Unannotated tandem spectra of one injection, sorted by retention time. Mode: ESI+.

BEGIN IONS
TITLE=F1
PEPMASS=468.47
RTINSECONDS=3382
255.2064 2
311.3260 2
451.4613 100
END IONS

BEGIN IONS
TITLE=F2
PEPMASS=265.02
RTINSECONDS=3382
95.0851 1
248.9884 2
265.0193 100
END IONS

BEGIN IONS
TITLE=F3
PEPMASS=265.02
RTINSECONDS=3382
81.0273 7
123.1550 7
137.1817 7
149.1489 15
181.1911 8
205.1220 12
223.1214 8
247.2445 100
END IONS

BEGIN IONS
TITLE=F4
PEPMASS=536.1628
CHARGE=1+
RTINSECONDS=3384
147.0653 17
149.0445 48
167.0550 5
221.0838 14
223.0630 10
239.0943 4
281.0504 100
299.0610 69
326.9650 12
341.0168 15
344.9756 15
355.0695 3
359.0275 11
415.0357 52
END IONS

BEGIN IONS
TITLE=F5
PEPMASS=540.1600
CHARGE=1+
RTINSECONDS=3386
149.0445 54
151.0411 35
281.0502 29
282.0507 30
283.0476 100
284.0479 36
285.0449 42
299.0609 20
301.0582 70
302.0589 22
303.0556 30
417.0338 25
418.0337 22
419.0318 74
END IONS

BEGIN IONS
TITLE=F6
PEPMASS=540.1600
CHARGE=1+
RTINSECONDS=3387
282.0955 2
283.0746 8
284.0563 3
285.0919 5
506.1980 3
507.1178 35
521.7524 2
523.1339 100
END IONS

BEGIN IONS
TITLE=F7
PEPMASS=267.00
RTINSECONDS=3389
249.9893 100
258.3253 62
END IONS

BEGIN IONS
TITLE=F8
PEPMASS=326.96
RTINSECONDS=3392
311.9405 1
326.9648 100
END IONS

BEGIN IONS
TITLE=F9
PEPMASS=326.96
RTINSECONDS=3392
177.2287 7
205.2578 7
225.2351 7
251.0105 100
271.2237 14
283.3372 9
298.2758 7
308.7225 17
310.3865 11
END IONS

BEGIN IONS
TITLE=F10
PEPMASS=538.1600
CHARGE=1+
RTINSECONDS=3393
147.0651 29
149.0444 75
151.0411 22
281.0502 88
282.0507 40
283.0472 100
299.0607 59
300.0608 30
301.0580 69
343.0144 20
346.9725 21
361.0249 14
416.0351 15
417.0338 94
END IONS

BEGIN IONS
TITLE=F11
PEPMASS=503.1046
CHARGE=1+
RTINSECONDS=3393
147.0652 31
149.0444 100
221.0838 28
236.2005 15
264.2676 83
265.2710 18
281.0503 86
299.0608 56
326.9648 32
341.0176 22
344.9756 36
359.0275 15
376.3199 25
415.0357 54
END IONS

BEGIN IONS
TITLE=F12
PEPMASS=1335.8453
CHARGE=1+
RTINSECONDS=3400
550.7319 35
628.7300 34
786.0801 28
786.7944 72
787.8311 40
794.8296 29
796.8553 55
798.6991 34
810.7399 56
811.6755 36
812.5495 34
1115.2063 38
1272.6184 34
1317.9440 100
END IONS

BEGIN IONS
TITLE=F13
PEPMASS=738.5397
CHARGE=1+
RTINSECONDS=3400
91.0537 47
93.0693 40
95.0849 44
105.0694 41
107.0850 27
119.0851 52
121.1007 31
129.0542 32
131.0852 25
133.1008 34
203.1791 30
280.2988 100
361.2726 45
378.2756 43
END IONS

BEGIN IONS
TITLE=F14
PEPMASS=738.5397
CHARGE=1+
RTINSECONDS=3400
350.2937 8
361.2911 26
364.3008 2
378.3167 100
389.3506 4
390.2825 4
597.6538 2
720.6270 19
END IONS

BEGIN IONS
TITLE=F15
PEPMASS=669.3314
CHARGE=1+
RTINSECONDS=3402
277.3078 10
295.2783 85
340.0074 28
650.4368 4
651.5234 19
652.3124 100
END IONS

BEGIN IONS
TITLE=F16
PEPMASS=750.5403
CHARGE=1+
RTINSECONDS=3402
95.0850 13
105.0694 13
119.0851 18
121.1008 13
129.0544 13
133.1008 13
184.0729 62
185.0766 13
203.1791 20
292.2994 21
361.2727 100
364.2599 14
387.2882 62
390.2755 41
END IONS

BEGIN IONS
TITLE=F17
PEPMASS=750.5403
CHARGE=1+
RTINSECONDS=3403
184.1136 3
361.3304 24
364.3070 29
387.3441 13
390.3015 100
390.9033 2
392.2763 3
609.6395 5
732.6351 19
END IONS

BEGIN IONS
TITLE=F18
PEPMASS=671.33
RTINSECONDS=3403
277.2318 4
278.2759 2
295.2837 64
296.3430 20
297.2754 20
340.0528 12
341.0572 5
342.0403 16
635.6302 2
636.7104 4
652.7283 8
653.7109 22
654.3536 100
END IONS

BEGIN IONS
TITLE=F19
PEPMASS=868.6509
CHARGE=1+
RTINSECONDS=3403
184.0727 100
246.0878 19
307.2627 11
309.2783 11
336.3787 6
426.9715 6
504.3419 13
577.7351 7
656.5333 7
669.4305 7
683.5924 46
713.9822 6
817.5629 6
855.5590 6
END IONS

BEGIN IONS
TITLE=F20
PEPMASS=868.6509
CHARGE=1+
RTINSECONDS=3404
246.0942 3
309.3578 5
311.3643 11
369.4421 23
427.4636 7
504.4277 12
586.3986 4
683.6559 100
727.6303 6
808.7232 10
809.7311 10
810.7159 46
850.9225 12
851.7692 31
END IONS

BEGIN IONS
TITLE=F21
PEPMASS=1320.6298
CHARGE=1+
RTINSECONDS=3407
628.6547 29
629.6844 31
630.6689 28
631.6904 40
810.7352 56
811.6153 62
833.7785 23
954.6604 47
955.8654 37
1065.2999 33
1117.0366 73
1117.9397 100
1250.3827 21
1312.6162 21
END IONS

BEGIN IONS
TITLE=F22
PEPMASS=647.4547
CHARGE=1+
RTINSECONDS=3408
479.2697 18
535.3325 100
591.3947 14
END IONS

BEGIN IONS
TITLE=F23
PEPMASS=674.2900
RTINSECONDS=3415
295.3634 11
298.3084 11
311.3385 17
364.2570 74
391.6614 12
392.4039 23
394.4771 6
599.7234 7
616.6516 11
618.6732 8
638.7971 8
655.8074 60
656.7153 100
657.5237 47
END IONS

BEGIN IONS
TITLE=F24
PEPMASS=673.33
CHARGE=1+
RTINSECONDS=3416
278.3214 3
295.3628 13
297.2749 17
298.2287 4
342.0688 7
483.4215 5
484.4849 3
526.4872 2
637.6740 3
654.6121 10
656.0524 100
END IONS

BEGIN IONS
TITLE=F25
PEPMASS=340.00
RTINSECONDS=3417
91.0079 1
104.0161 2
105.0239 1
121.0188 2
124.0220 1
130.9911 13
168.9882 1
196.9828 5
216.9875 1
218.9845 3
230.0209 1
263.0104 1
276.0421 21
340.0040 100
END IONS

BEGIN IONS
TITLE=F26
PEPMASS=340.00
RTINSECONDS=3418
104.0239 22
131.0466 11
151.1293 6
165.1462 5
197.1153 10
218.9972 22
247.2557 5
263.0789 32
265.3150 9
276.0345 100
304.3305 10
321.3909 5
322.3941 17
323.3374 9
END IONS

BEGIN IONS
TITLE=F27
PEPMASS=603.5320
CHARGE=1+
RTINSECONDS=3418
93.0694 22
95.0850 97
97.1007 54
107.0852 23
109.1008 70
111.1165 26
121.1008 70
123.1165 29
135.1166 73
149.1322 36
163.1478 16
247.2416 28
265.2520 59
603.5331 100
END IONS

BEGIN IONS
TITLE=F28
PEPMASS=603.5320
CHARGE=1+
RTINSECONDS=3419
135.0872 8
137.0999 2
149.0885 7
151.1311 5
163.1602 5
165.1745 4
247.2330 20
265.2460 100
303.2539 3
321.2865 27
529.5398 18
547.5112 5
584.6141 3
585.5806 15
END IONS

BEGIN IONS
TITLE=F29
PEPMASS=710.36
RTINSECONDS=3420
264.2866 67
297.2789 14
311.2889 15
530.5961 100
548.6732 38
598.5536 10
652.7531 12
653.6897 18
654.5328 40
667.5982 25
675.8342 16
691.7943 46
692.6689 90
693.5835 27
END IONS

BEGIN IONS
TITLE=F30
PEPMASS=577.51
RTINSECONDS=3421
135.0588 13
237.2213 35
239.1918 42
247.2775 20
265.2462 100
267.2740 18
313.3121 11
321.2823 16
341.3185 51
493.3660 12
503.4848 20
521.4355 11
558.5872 18
559.5703 70
END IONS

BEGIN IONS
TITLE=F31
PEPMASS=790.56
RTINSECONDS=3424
120.9659 7
124.9995 4
164.0080 12
184.0729 100
185.0764 37
186.0771 32
187.0805 7
341.3043 4
605.5482 2
627.5341 5
649.5158 26
END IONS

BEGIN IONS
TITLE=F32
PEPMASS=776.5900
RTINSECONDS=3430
184.0730 100
185.0764 23
186.0771 9
387.2883 11
END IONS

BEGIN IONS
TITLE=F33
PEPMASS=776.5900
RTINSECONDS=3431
184.0977 47
185.0872 15
186.0804 6
361.3183 4
364.2843 11
387.3088 35
390.3139 100
413.3188 6
416.3705 24
418.4276 3
591.7084 5
635.6086 7
758.6616 21
END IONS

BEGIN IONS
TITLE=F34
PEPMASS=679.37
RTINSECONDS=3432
322.0133 86
323.3522 63
567.3745 3
622.7892 4
623.4966 25
659.7455 2
660.7832 6
661.7407 30
662.4170 100
END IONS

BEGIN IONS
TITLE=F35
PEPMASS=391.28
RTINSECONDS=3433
71.0554 13
113.0834 36
149.0147 100
167.0276 22
261.1088 20
279.1007 96
292.3412 3
293.2438 7
294.3260 3
373.4483 14
END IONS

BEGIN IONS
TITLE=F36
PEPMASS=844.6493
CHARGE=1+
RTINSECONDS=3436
121.1002 3
124.9997 3
135.1167 2
184.0730 89
262.1165 2
281.2468 92
283.2609 2
309.2779 100
659.5925 17
703.5641 4
END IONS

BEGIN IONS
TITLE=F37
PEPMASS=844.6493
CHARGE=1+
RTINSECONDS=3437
184.0186 4
281.2079 19
309.2599 22
659.5898 100
703.6365 18
785.6175 2
786.6425 11
826.7849 2
END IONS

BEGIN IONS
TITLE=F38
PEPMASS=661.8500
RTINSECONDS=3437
493.2484 6
549.3108 45
605.3732 100
END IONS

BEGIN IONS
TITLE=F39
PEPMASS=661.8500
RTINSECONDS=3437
549.3453 12
550.3377 4
605.4551 100
606.4021 39
643.6801 4
END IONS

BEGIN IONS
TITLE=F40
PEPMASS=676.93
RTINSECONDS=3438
184.1813 10
313.3495 8
364.3140 30
365.2210 7
369.3579 11
565.3738 9
593.4183 15
616.8137 8
620.4283 22
621.3633 100
631.6958 9
658.6683 92
659.5507 50
660.4500 14
END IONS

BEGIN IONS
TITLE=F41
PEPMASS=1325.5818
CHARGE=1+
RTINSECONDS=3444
583.7092 8
636.7621 10
689.9402 18
718.8184 9
736.6226 7
770.7535 9
774.6121 16
786.7298 100
787.7290 52
788.9097 15
885.2786 8
1121.4666 8
1200.8046 13
1308.0919 13
END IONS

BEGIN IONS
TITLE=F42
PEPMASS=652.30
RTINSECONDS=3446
283.2800 100
295.2002 3
297.3045 4
509.3788 12
596.4594 3
633.7320 2
634.6843 16
635.5330 11
END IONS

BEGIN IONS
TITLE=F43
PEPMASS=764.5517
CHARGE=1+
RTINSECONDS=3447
184.0416 11
185.0585 3
280.2558 3
361.2544 12
364.2736 3
376.3520 3
378.2408 100
378.8701 4
387.2668 45
404.2908 63
500.3963 3
579.5525 13
623.5259 14
746.5710 27
END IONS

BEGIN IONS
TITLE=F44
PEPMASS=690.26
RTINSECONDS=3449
95.0848 5
111.1161 5
121.1008 4
123.1174 4
184.0728 100
227.2000 10
283.2635 4
341.9092 4
406.3846 4
549.5221 5
577.3426 11
578.3502 8
633.4057 18
634.4070 18
END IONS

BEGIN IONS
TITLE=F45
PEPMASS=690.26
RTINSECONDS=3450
184.0913 21
304.0439 10
352.4018 9
364.1952 8
377.3455 8
406.3474 8
407.4277 9
549.5202 100
567.5162 8
633.4460 90
634.5053 86
671.6443 45
672.6331 66
673.5707 25
END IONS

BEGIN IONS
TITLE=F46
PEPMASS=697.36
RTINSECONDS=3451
283.3047 13
323.2800 44
340.0654 10
452.4903 9
573.5792 12
585.4367 11
599.7004 14
639.6576 11
641.3445 100
661.6602 17
662.6158 27
678.9020 37
679.6793 67
680.3931 57
END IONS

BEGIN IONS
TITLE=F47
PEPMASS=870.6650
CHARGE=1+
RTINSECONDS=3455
184.0553 17
307.2645 4
309.2148 10
311.3630 6
683.7386 2
684.6932 7
685.6663 100
729.7061 40
811.7672 4
812.6837 34
850.8682 3
852.6829 8
853.8107 2
END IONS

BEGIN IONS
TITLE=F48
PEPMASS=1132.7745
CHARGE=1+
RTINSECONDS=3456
264.3061 2
309.2829 7
610.6052 6
628.6136 67
646.6408 14
720.6313 4
721.5677 9
776.5568 2
790.7568 11
808.6739 5
952.7927 15
969.8328 4
970.8011 17
1114.7927 100
END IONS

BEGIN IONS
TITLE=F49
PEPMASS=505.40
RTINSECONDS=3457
151.1462 9
193.1684 6
281.1820 6
309.2902 8
379.3787 6
393.4787 6
419.5034 6
447.4560 6
449.4112 7
469.5613 6
487.4923 100
488.4381 6
489.5478 11
490.4968 6
END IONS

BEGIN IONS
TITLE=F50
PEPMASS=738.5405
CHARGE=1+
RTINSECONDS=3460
91.0538 9
93.0694 7
95.0851 9
105.0695 7
107.0852 7
119.0852 15
121.1009 8
129.0544 10
133.1009 11
203.1792 19
269.2259 8
280.2992 22
361.2729 100
378.2761 39
END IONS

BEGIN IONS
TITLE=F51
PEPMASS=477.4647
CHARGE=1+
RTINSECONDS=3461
95.0851 70
97.1007 45
109.1009 97
111.1165 43
113.0594 27
123.1166 92
137.1322 100
151.1478 50
165.1270 26
165.1635 34
179.1792 31
183.1376 45
459.4554 25
477.4583 21
END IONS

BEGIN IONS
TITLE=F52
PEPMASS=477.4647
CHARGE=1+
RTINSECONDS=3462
267.2491 9
281.2440 10
295.2919 12
309.2837 14
323.3104 15
337.2983 18
351.3606 17
365.3532 14
379.3658 15
393.3888 21
407.3599 11
421.4018 10
441.4830 11
459.4293 100
END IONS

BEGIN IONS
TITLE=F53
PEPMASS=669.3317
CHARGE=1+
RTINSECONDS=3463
295.2853 79
340.0378 23
650.7095 6
652.2617 100
END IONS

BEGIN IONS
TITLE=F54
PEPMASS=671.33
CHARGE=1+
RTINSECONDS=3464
295.2712 28
296.2759 10
297.2653 12
339.9667 6
341.0607 4
341.9662 9
615.5309 3
636.7840 3
637.9520 3
652.9810 8
654.1777 100
END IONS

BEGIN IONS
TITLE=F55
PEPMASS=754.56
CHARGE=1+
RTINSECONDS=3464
266.2968 3
267.3112 4
364.2848 94
365.2858 100
366.2710 49
389.3201 24
390.3204 53
391.3058 45
392.2690 8
440.4305 3
613.5787 33
711.5903 2
735.7363 7
736.6290 39
END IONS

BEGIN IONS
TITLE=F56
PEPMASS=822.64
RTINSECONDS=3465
184.0618 100
185.0319 4
639.5621 10
679.6492 2
680.6528 4
681.6105 32
763.5692 52
END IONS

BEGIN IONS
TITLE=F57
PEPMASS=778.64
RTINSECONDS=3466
385.3637 4
386.3257 8
387.3146 14
388.3110 14
389.4000 39
390.3023 100
391.3068 41
392.3115 46
393.3209 23
394.2975 12
421.4282 9
593.6584 5
637.5955 80
760.6620 31
END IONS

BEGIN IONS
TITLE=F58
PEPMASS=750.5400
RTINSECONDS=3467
184.0729 100
185.0766 34
186.0772 30
187.0809 6
361.2734 3
364.2609 3
387.2883 13
707.4896 5
END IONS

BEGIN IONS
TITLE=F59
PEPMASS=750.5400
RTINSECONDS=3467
184.0479 24
185.0342 9
186.0148 7
359.2292 4
361.2429 11
364.2657 100
387.2932 38
390.2489 51
392.3038 14
609.5560 3
626.5272 2
707.5676 4
732.5474 29
END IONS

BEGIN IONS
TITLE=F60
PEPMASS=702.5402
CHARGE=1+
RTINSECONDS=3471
313.3412 17
339.3447 21
364.2789 79
390.2907 100
390.9496 3
561.5999 2
684.6338 24
END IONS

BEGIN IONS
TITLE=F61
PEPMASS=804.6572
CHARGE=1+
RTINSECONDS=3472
95.0852 3
109.1006 3
124.9991 4
146.9810 2
184.0729 100
185.0765 29
186.0772 28
187.0806 5
619.5644 3
641.5435 2
663.5272 5
END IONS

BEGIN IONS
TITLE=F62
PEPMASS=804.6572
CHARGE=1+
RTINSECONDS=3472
184.0552 12
390.2964 4
416.3094 4
418.3734 3
442.5117 3
444.4451 7
605.5967 8
619.6143 100
663.6148 41
745.6072 9
746.7134 28
761.5947 8
786.6401 13
787.6910 5
END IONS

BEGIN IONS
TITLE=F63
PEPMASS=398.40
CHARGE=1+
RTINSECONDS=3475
338.3774 100
352.3930 3
END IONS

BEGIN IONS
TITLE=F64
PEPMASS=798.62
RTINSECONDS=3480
184.0712 100
185.0577 19
186.0753 4
414.2943 2
657.6730 9
675.6409 4
738.6395 4
739.6499 4
755.6182 41
END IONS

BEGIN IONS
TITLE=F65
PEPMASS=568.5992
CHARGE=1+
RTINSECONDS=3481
296.3306 4
297.3340 1
300.3255 1
312.3255 4
313.3289 1
532.5810 1
549.5793 1
550.5914 6
551.5950 2
568.6005 100
END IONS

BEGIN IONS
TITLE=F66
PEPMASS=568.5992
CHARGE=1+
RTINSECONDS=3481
532.6360 8
549.9453 8
550.7195 100
551.6945 50
END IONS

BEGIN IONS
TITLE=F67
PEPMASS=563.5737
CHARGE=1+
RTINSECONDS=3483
95.0850 48
97.1006 85
109.1008 100
111.1164 81
123.1165 73
125.1320 37
127.1114 16
137.1321 46
139.1479 9
151.1477 63
165.1634 20
179.1788 10
191.1789 8
193.1945 12
END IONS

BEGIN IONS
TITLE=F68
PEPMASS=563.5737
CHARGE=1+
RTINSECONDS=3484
123.0812 26
125.0849 21
137.1062 25
139.1060 18
151.1448 52
153.0841 19
165.1246 28
179.1309 22
193.1584 50
507.4768 15
527.5519 45
545.5561 100
546.4849 31
563.5726 55
END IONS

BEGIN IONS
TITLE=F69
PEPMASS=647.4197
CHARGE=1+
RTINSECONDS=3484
423.1707 4
479.2331 28
535.2955 68
591.3580 100
647.4200 83
END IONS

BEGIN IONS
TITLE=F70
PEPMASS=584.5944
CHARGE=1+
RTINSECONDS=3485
284.2941 8
296.3304 49
299.3175 12
408.4554 11
440.4447 14
454.4605 25
468.4762 28
482.4916 27
496.5077 27
510.5233 23
524.5385 18
538.5538 14
566.5859 25
584.5963 100
END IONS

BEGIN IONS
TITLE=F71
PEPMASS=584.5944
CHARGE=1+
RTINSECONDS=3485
284.2715 9
296.3409 39
299.3153 9
408.4788 10
440.4717 10
454.4753 15
468.5229 19
482.5261 18
496.5504 18
510.5544 16
524.5870 13
528.4006 7
538.5733 12
566.6527 100
END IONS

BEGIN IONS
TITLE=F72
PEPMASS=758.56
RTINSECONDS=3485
95.0850 4
97.1006 2
109.1008 3
121.1007 3
124.9994 3
135.1165 3
184.0729 100
265.2519 3
279.2676 3
294.3146 26
617.5484 34
END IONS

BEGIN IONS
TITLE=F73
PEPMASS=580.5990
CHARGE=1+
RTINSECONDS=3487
281.2427 15
282.2777 3
517.4854 5
524.2932 2
525.1906 3
545.5325 5
562.5757 36
563.5265 100
END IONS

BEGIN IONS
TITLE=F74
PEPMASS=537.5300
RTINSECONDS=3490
254.2476 8
271.2741 3
281.2947 22
282.2786 100
299.3051 31
310.3098 8
327.3362 2
END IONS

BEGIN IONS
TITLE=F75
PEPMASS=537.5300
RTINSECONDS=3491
253.2891 7
271.2487 2
281.3117 100
282.2274 18
299.2763 32
309.3323 9
327.3315 3
519.5571 17
520.2609 4
END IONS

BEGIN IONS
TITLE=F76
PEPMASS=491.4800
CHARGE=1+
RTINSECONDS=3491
95.0850 65
97.1007 39
109.1008 100
111.1165 32
113.0593 100
123.0801 35
123.1165 93
137.0958 44
137.1322 71
151.1114 31
151.1478 72
155.1064 48
165.1635 32
491.4789 50
END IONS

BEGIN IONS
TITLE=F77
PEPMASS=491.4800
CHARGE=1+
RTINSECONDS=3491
253.2345 16
267.2395 16
281.2687 18
295.2840 17
309.3103 20
323.2994 21
337.3365 15
365.4467 19
379.3666 14
393.4332 22
407.4398 18
421.4260 12
473.4982 100
474.4307 26
END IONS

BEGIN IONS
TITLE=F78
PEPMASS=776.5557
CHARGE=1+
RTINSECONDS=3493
294.2856 2
385.2624 33
392.2775 100
393.0308 2
635.5372 4
758.5582 15
END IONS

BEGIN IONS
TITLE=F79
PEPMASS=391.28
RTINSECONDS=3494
113.0886 37
149.0303 96
166.9759 20
261.0017 17
278.0924 2
279.1295 100
292.3061 28
293.2906 34
294.3549 20
373.3839 9
391.2771 70
END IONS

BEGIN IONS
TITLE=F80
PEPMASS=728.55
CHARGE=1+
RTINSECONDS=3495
339.3314 21
364.3386 11
365.3143 14
366.2878 6
390.2925 100
390.9221 3
587.6238 15
710.6184 18
END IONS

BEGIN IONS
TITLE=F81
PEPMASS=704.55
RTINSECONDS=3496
184.0730 70
227.2002 97
255.2315 21
283.2627 24
311.2937 100
313.2735 29
314.2765 49
315.2795 25
339.2886 49
340.2919 80
341.2953 54
364.2616 8
365.2636 11
563.5377 18
END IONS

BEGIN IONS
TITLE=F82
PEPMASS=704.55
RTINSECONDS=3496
311.2838 11
314.3099 7
339.2999 10
340.3045 17
341.2958 11
364.2950 48
365.2788 62
366.2433 35
390.3024 29
391.2858 43
392.2562 30
563.5171 100
685.6508 7
686.5591 34
END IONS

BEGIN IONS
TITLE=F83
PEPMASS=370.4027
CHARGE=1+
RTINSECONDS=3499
352.4405 100
353.4148 17
END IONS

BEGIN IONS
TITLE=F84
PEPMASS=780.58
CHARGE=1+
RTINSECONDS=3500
389.3570 12
390.3538 66
391.2841 69
392.2535 31
393.3177 3
394.2867 3
638.7089 3
639.6089 100
737.4947 2
761.6846 5
762.6204 18
END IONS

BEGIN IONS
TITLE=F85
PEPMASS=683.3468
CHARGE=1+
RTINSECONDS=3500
291.2667 16
309.2923 87
340.0114 26
536.5925 2
537.6002 3
552.6125 2
627.5066 9
663.8798 3
665.1115 13
666.2496 100
END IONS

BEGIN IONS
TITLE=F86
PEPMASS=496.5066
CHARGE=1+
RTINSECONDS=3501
167.2137 9
403.4414 2
422.4930 7
436.5053 3
440.3329 3
443.4719 11
450.4883 2
461.4746 100
462.2646 4
478.5685 27
479.5161 43
END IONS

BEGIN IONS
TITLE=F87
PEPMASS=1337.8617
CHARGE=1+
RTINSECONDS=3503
630.8279 48
770.7887 30
771.8330 18
772.6890 100
799.1041 16
851.6987 18
954.7629 29
972.8477 23
1013.8321 14
1116.9318 72
1135.1644 33
1175.5858 16
1319.4767 14
1320.1105 60
END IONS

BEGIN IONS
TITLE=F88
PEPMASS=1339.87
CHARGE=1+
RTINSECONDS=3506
568.6528 7
746.7144 6
771.0870 3
772.6250 100
773.7156 20
774.6282 10
788.6779 20
800.7886 7
801.7214 3
972.8058 4
1118.9084 7
1136.7606 7
1296.1578 3
1321.6721 13
END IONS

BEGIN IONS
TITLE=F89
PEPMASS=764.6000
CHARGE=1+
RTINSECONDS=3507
184.0362 100
185.0278 25
186.0447 10
378.2756 4
END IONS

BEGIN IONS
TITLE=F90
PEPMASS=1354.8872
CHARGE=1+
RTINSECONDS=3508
566.6999 19
567.7114 7
568.7919 2
746.6705 4
747.7605 2
770.6768 7
771.6746 6
773.5529 3
786.6726 12
787.7686 10
788.6864 100
789.6801 82
1336.9985 2
END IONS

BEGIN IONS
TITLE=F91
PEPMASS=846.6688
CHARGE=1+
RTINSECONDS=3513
184.0323 34
564.2953 2
659.6544 3
660.7488 5
661.6769 69
705.6387 100
787.6079 12
788.6901 17
828.7210 4
829.8124 3
END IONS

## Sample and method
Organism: Homo sapiens
Mass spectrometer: LTQ Orbitrap Velos
Preparation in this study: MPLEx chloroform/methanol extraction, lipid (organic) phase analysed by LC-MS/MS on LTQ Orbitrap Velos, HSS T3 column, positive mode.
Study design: Primary human microvascular endothelial cells were infected with icMERS-CoV or mock-treated, and lipids were profiled over a 0 to 48 h time course. The design compares infected cells with time-matched mock controls to capture the host lipidome response.
This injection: time: 12 h; treatment: mock infection; material: primary human microvascular endothelial cells; extract: MPLEx chloroform phase (lipids); method: lipidomics, positive mode, HSS T3 column, LTQ Orbitrap Velos
Project: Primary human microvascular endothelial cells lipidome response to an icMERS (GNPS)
